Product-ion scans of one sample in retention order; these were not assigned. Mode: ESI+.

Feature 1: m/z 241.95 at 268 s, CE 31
over 50%: 225.23.

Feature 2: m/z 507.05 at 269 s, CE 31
over 50%: 494.04; 361.61; 339.73. 10 to 50%: 476.43; 387.97; 383.72; 372.62; 364.52; 350.74; 349.87; 344.20; 335.08; 329.52; 320.72; 317.60; 314.87; 305.90; 300.23; 295.68; 291.26; 285.65; 273.62; 270.84; 256.26; 251.69; 243.19; 229.59; 221.09.

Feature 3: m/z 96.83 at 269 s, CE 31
over 50%: 69.16; 55.21. 10 to 50%: 97.01; 79.04. up to 10%: 68.05; 57.17.

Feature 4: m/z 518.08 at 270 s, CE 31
over 50%: 505.15; 487.35; 394.53; 372.63; 350.69; 344.05; 339.70; 329.40; 320.50; 317.67; 300.20; 285.56; 273.64; 221.16. 10 to 50%: 498.42; 377.00; 364.37; 361.82; 335.05; 328.67; 314.61; 305.72; 295.45; 270.64; 265.12; 251.51; 243.11; 229.52.

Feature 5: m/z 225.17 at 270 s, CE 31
over 50%: 207.07; 133.15. 10 to 50%: 174.13; 161.15. up to 10%: 208.17; 192.07; 189.07; 179.13; 165.18; 162.21; 134.25; 119.19.

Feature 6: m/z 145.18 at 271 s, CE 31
over 50%: 85.11. 10 to 50%: 127.06. up to 10%: 103.10; 86.08.

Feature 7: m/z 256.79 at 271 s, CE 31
over 50%: 239.20; 238.32. 10 to 50%: 242.99; 229.08; 228.07; 227.12; 226.24; 224.99; 224.08; 214.16; 213.07; 212.31; 211.14; 210.06; 199.10; 193.17; 135.14. up to 10%: 247.39; 240.13; 237.31; 206.68; 201.24; 197.94; 197.16; 196.28; 186.43; 183.07; 181.24.

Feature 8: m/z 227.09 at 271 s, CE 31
over 50%: 209.13; 208.05; 162.15; 134.15; 133.15. 10 to 50%: 175.12; 174.14; 166.11; 161.14. up to 10%: 210.20; 195.19; 191.23; 190.14; 181.11; 180.12; 178.10; 167.16; 163.22; 135.16; 120.16; 119.13.

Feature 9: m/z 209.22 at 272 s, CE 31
over 50%: 134.15. 10 to 50%: 135.11. up to 10%: 133.17.

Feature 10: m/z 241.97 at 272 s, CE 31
over 50%: 225.10.

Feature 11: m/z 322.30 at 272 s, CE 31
over 50%: 276.19. 10 to 50%: 305.18; 278.19; 277.25; 259.16; 193.08. up to 10%: 304.40; 287.09; 263.23; 161.15; 152.14; 142.19.

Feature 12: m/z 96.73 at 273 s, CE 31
over 50%: 69.11; 55.11. 10 to 50%: 97.10; 88.09; 79.15; 67.96.

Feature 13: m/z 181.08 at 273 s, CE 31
over 50%: 134.14; 133.13. 10 to 50%: 148.96; 135.12. up to 10%: 163.06; 162.00; 138.15; 132.19.

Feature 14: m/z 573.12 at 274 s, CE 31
over 50%: 557.71; 553.49; 546.80; 542.44; 394.18; 383.86; 372.72; 364.40; 361.62; 354.89; 350.65; 344.15; 339.57; 335.14; 329.55; 328.74; 320.49; 317.59; 314.76; 305.90; 300.19; 295.42; 291.19; 285.58; 270.87; 265.01; 251.50; 221.15.

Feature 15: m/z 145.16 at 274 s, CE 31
over 50%: 85.14. 10 to 50%: 127.06. up to 10%: 86.11.

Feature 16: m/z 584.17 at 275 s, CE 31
over 50%: 564.38; 557.72; 405.68; 383.76; 376.93; 364.58; 361.68; 350.73; 349.82; 343.94; 339.60; 335.19; 328.69; 320.66; 315.05; 305.84; 300.11; 295.45; 273.48; 271.05; 265.19; 251.61; 229.62; 221.19. 10 to 50%: 398.86; 358.82; 329.59; 243.38.

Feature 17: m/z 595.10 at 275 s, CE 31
over 50%: 579.81; 575.42; 564.34; 388.00; 376.94; 372.74; 364.41; 361.66; 354.82; 349.80; 344.15; 339.59; 335.15; 329.55; 320.53; 317.64; 314.93; 305.90; 300.18; 295.55; 285.37; 273.58; 270.84; 265.10; 251.69; 221.12. 10 to 50%: 328.67; 243.05.

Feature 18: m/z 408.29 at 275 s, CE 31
over 50%: 362.29. 10 to 50%: 363.30; 316.20; 306.21; 288.16; 173.09. up to 10%: 390.27; 345.31; 334.15; 317.21; 307.23; 290.25; 289.23; 271.24; 253.13.

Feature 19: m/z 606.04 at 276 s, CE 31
over 50%: 590.67; 586.38; 579.50; 387.99; 376.80; 365.83; 349.81; 344.04; 339.87; 335.09; 329.50; 320.44; 317.64; 314.80; 305.83; 300.16; 295.69; 285.55; 273.66; 251.59; 243.12; 221.11. 10 to 50%: 575.49; 383.79; 361.74; 270.84; 265.07; 229.64.

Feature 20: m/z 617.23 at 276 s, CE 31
over 50%: 602.00; 590.72; 586.48; 365.77; 361.55; 354.90; 349.76; 343.97; 339.69; 335.24; 329.34; 320.54; 317.64; 305.82; 300.12; 295.47; 285.59; 273.43; 270.93; 251.69; 243.06; 229.57; 221.17. 10 to 50%: 409.91; 376.99; 315.00; 291.17; 256.24.

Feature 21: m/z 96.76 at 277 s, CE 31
over 50%: 69.09; 55.12. 10 to 50%: 79.21. up to 10%: 78.16; 68.01; 67.11; 57.04.

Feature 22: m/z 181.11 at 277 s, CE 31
over 50%: 134.09; 133.12. 10 to 50%: 149.00; 135.11. up to 10%: 163.06; 162.07; 132.19.

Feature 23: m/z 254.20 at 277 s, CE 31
over 50%: 237.13.

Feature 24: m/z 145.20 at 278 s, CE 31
over 50%: 85.10. 10 to 50%: 127.06. up to 10%: 103.12; 86.10.

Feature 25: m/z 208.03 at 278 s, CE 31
over 50%: 191.05; 190.11; 189.07; 179.11. 10 to 50%: 192.95; 181.19; 180.11; 177.05; 176.02; 174.97; 167.09; 166.16; 165.17; 162.96; 162.07; 161.11; 153.11; 152.32; 151.17; 149.13; 147.08; 139.15; 138.17; 135.07; 134.15; 133.10. up to 10%: 192.09; 136.07.

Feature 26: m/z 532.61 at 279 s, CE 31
over 50%: 516.85; 398.67; 383.70; 381.18; 372.33; 361.66; 350.67; 343.99; 339.69; 328.70; 317.74; 295.75; 221.12. 10 to 50%: 416.10; 410.86; 407.40; 405.38; 394.49; 389.80; 376.93; 363.37; 354.83; 335.09; 333.01; 329.76; 300.23; 273.67; 243.02.

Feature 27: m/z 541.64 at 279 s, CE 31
over 50%: 372.56; 361.78; 350.77; 328.56. 10 to 50%: 525.59; 516.73; 416.21; 407.45; 405.59; 402.31; 398.64; 394.66; 389.97; 384.45; 383.65; 380.99; 363.44; 354.78; 343.99; 339.62; 320.28; 317.82; 314.83; 306.87; 295.91; 273.49; 251.54; 221.11.

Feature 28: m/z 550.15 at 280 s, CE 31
over 50%: 416.29; 398.81; 383.90; 372.44; 365.87; 354.70; 350.69; 345.80; 339.72; 328.65; 317.88. 10 to 50%: 534.39; 525.64; 424.96; 394.72; 389.72; 387.86; 381.07; 376.99; 363.50; 361.57; 344.07; 329.51; 320.44; 295.69; 251.58; 243.08; 221.24.

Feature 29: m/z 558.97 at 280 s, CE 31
over 50%: 543.29; 416.32; 398.74; 387.79; 383.87; 372.45; 361.57; 354.72; 350.71; 344.08; 339.82; 328.54; 317.55; 306.75. 10 to 50%: 546.54; 534.38; 428.41; 407.51; 405.54; 394.43; 389.81; 381.09; 345.98; 295.85; 273.44; 265.09; 251.55; 221.14.

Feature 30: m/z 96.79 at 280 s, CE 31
over 50%: 79.15; 69.06; 55.08. 10 to 50%: 68.41.

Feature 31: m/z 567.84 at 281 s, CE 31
over 50%: 552.03; 389.82; 383.66; 376.94; 372.39; 361.83; 354.80; 350.70; 349.75; 344.05; 339.62; 328.73; 317.73; 306.77; 295.68; 285.54; 270.87; 221.21. 10 to 50%: 543.07; 460.41; 416.47; 407.46; 398.45; 393.16; 387.86; 345.84; 329.48; 265.12.

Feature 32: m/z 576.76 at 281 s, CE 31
over 50%: 407.49; 398.57; 394.75; 393.46; 389.80; 372.49; 363.41; 361.70; 355.05; 343.96; 339.75; 329.22; 328.43; 317.83; 314.79; 295.73; 285.58. 10 to 50%: 564.40; 560.87; 552.22; 388.12; 383.68; 381.12; 376.86; 365.97; 350.65; 306.77; 221.18.

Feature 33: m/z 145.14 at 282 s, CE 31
over 50%: 85.12. 10 to 50%: 127.06. up to 10%: 103.19; 86.11.

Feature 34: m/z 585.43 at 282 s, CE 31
over 50%: 398.72; 383.75; 372.62; 361.69; 350.84; 339.64; 328.75; 317.66; 221.17. 10 to 50%: 569.68; 560.97; 416.46; 407.63; 394.65; 389.69; 365.96; 354.93; 349.82; 345.86; 343.98; 335.22; 314.96; 300.26; 295.49; 285.56; 270.83; 243.15; 199.30.

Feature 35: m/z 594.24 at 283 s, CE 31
over 50%: 383.65; 372.53; 363.52; 354.94; 350.76; 344.13; 339.68; 329.50; 328.53; 317.85; 285.27; 221.17. 10 to 50%: 442.71; 398.79; 394.69; 387.98; 376.94; 375.69; 365.91; 361.64; 335.27; 320.55; 300.10; 295.50; 273.50; 270.86; 251.58; 229.78.

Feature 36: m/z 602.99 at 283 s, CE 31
over 50%: 578.41; 398.64; 383.62; 380.88; 372.51; 354.78; 350.66; 343.92; 339.71; 335.29; 329.18; 328.56; 306.92; 300.12; 285.55; 221.07. 10 to 50%: 590.52; 587.38; 405.86; 393.07; 365.88; 363.58; 361.62; 349.78; 317.59; 295.63; 265.05; 243.27.

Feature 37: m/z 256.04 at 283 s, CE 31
over 50%: 239.21.

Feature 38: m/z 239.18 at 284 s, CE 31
over 50%: 175.16; 147.13. 10 to 50%: 221.14; 176.22; 148.15; 133.15. up to 10%: 222.22; 188.14; 134.13.

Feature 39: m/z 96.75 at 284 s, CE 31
over 50%: 69.09; 55.10. 10 to 50%: 79.17. up to 10%: 57.02.

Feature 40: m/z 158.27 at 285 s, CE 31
over 50%: 102.09. up to 10%: 158.19; 116.14; 103.10; 57.14.

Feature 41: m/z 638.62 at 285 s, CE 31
over 50%: 613.59; 427.92; 416.31; 410.94; 407.30; 387.85; 377.00; 372.52; 365.90; 364.37; 361.63; 354.69; 350.82; 350.07; 346.19; 344.07; 339.55; 335.19; 332.93; 329.38; 328.71; 317.67; 306.00; 295.78; 285.45; 221.05. 10 to 50%: 619.13; 398.69.

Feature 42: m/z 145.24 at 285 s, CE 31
over 50%: 85.12. 10 to 50%: 127.13. up to 10%: 103.09; 86.10.

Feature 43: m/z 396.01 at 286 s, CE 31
over 50%: 377.20; 350.15; 153.05. 10 to 50%: 379.11; 378.06; 368.10; 367.10; 365.16; 364.19; 363.10; 354.16; 353.02; 352.31; 351.20; 349.04; 341.16; 339.10; 337.06; 336.03; 332.92; 321.27; 265.15; 264.49; 261.30; 212.11; 166.11; 165.20. up to 10%: 340.23.

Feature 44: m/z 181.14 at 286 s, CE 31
over 50%: 134.14; 133.15. 10 to 50%: 148.98; 135.11. up to 10%: 163.09; 162.00; 132.30.

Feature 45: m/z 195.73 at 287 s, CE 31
over 50%: 178.05; 177.09; 164.05; 163.08; 154.14; 151.07. 10 to 50%: 179.07; 168.11; 167.15; 153.16; 152.21; 150.31; 149.08; 139.10; 138.15; 137.07; 135.11; 133.08; 89.17. up to 10%: 166.09; 164.98; 159.12; 148.04; 136.17; 134.25; 121.14; 110.93; 109.23.

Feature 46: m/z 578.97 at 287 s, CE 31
over 50%: 433.55; 424.94; 416.02; 410.90; 408.52; 398.50; 393.49; 372.41; 364.40; 363.16; 354.82; 345.71. 10 to 50%: 561.13; 459.92; 428.11; 407.36; 394.76; 389.88; 387.99; 386.77; 384.53; 375.46; 349.87; 344.28; 335.18; 329.05; 300.17; 221.06.

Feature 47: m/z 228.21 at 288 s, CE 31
over 50%: 211.17; 193.23; 175.24. 10 to 50%: 210.30; 209.25. up to 10%: 212.19; 151.21; 147.21; 109.23; 97.13; 95.21.

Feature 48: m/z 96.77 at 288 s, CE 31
over 50%: 69.14; 55.12. 10 to 50%: 79.18; 68.40; 67.06.

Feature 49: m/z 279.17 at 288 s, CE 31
over 50%: 201.08. 10 to 50%: 202.06. up to 10%: 279.13; 219.07.

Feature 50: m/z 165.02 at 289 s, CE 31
over 50%: 132.98. 10 to 50%: 134.00; 132.02. up to 10%: 117.99.

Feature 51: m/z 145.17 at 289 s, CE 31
over 50%: 85.11. 10 to 50%: 127.05. up to 10%: 103.15; 86.09.

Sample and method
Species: Rattus norvegicus
Mass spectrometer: Thermo Q Exactive Orbitrap
Run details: method: positive mode, reversed phase C18-PFP; material: brain tissue; chromatography: Reversed phase; ACE Excel 2 C18-PFP (100 x 2.1mm, 2um)
Title: Cocaine administration and withdrawal
Accession: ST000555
